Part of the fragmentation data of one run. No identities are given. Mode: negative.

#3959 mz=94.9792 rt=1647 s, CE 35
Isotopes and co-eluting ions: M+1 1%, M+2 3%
strong (>30%): 76.9686 94.9792

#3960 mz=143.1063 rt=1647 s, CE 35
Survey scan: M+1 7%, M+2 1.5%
strong (>30%): 143.1063
medium (5-30%): 99.0436 100.9244
weak (<5%): 52.9844 87.0074 94.0867

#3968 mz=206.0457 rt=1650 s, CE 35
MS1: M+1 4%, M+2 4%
strong (>30%): 166.0531
medium (5-30%): 79.9561

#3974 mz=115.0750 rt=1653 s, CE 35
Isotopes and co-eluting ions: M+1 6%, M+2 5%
strong (>30%): 115.0750
medium (5-30%): 71.0125 71.0487
weak (<5%): 68.0100

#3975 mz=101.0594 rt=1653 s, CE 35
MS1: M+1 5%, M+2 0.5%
strong (>30%): 101.0594
weak (<5%): 60.9918

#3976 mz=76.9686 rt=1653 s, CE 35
strong (>30%): 76.9686
weak (<5%): 59.9658

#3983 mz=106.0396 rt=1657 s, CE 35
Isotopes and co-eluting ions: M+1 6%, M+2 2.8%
strong (>30%): 106.0396
medium (5-30%): 64.0179 65.0131
weak (<5%): 63.0255

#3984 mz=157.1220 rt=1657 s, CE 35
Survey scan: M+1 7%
strong (>30%): 157.1221
medium (5-30%): 113.0591
weak (<5%): 71.0491 130.0396

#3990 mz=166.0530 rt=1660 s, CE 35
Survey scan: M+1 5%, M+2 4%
strong (>30%): 79.9559 166.0530
weak (<5%): 80.9638

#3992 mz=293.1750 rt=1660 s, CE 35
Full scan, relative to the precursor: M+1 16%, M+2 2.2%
strong (>30%): 220.1458 221.1539 236.1044
medium (5-30%): 71.0124 192.1144 193.1584 207.1380 235.1340
weak (<5%): 91.9622 101.9839 284.8252

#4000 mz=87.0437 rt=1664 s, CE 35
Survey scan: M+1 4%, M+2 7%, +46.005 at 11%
strong (>30%): 87.0437
weak (<5%): 55.6809 59.6184 61.5514 62.0621 62.5824 64.7560 65.4144 69.5013 72.5611 82.3931

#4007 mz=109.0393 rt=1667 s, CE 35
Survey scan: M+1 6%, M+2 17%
strong (>30%): 54.9972 72.5472 81.6749

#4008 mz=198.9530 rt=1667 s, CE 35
strong (>30%): 198.9532
medium (5-30%): 85.9909 93.0699 111.0578 128.9953 130.9540 155.0706 180.9422

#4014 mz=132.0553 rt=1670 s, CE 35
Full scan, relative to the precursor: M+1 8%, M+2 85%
strong (>30%): 115.9193
medium (5-30%): 50.9381 61.9598 62.9764 65.0131 91.0286

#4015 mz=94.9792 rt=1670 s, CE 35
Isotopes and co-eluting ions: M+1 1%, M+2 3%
strong (>30%): 76.9686 94.9792

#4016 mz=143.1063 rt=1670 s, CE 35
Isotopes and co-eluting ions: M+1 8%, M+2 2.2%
strong (>30%): 143.1063
medium (5-30%): 99.0438
weak (<5%): 97.9943 129.0642

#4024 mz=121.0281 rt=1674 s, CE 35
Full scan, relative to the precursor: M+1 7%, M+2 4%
strong (>30%): 79.9561 121.0281
medium (5-30%): 89.8748 93.0330 94.9915
weak (<5%): 59.0464 78.9193

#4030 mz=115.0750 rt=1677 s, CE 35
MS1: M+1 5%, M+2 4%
strong (>30%): 115.0751
medium (5-30%): 71.0123 71.0488
weak (<5%): 52.0500 73.0394

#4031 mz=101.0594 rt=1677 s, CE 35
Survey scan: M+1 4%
strong (>30%): 101.0594
weak (<5%): 51.0008 56.9945 65.8956

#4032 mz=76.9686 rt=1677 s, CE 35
strong (>30%): 76.9686
weak (<5%): 59.9658

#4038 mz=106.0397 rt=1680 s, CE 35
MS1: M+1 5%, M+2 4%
strong (>30%): 106.0397
medium (5-30%): 64.0179 65.0131
weak (<5%): 54.9787

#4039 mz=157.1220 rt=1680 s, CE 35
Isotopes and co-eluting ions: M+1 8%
strong (>30%): 157.1221
medium (5-30%): 113.0593
weak (<5%): 87.0067 122.0213 130.0400 134.9712

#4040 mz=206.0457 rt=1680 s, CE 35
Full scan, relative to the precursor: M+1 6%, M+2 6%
strong (>30%): 166.0531
weak (<5%): 79.9560

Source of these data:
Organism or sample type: Mus musculus
Acquired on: Thermo Q Exactive Orbitrap
Run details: genotype: wild type; material: placenta; method: HILIC, polarity switching, 13C-glucose tracing; chromatography: HILIC; SeQuant ZIC-HILIC (150 x 2.1mm,5um)
Project: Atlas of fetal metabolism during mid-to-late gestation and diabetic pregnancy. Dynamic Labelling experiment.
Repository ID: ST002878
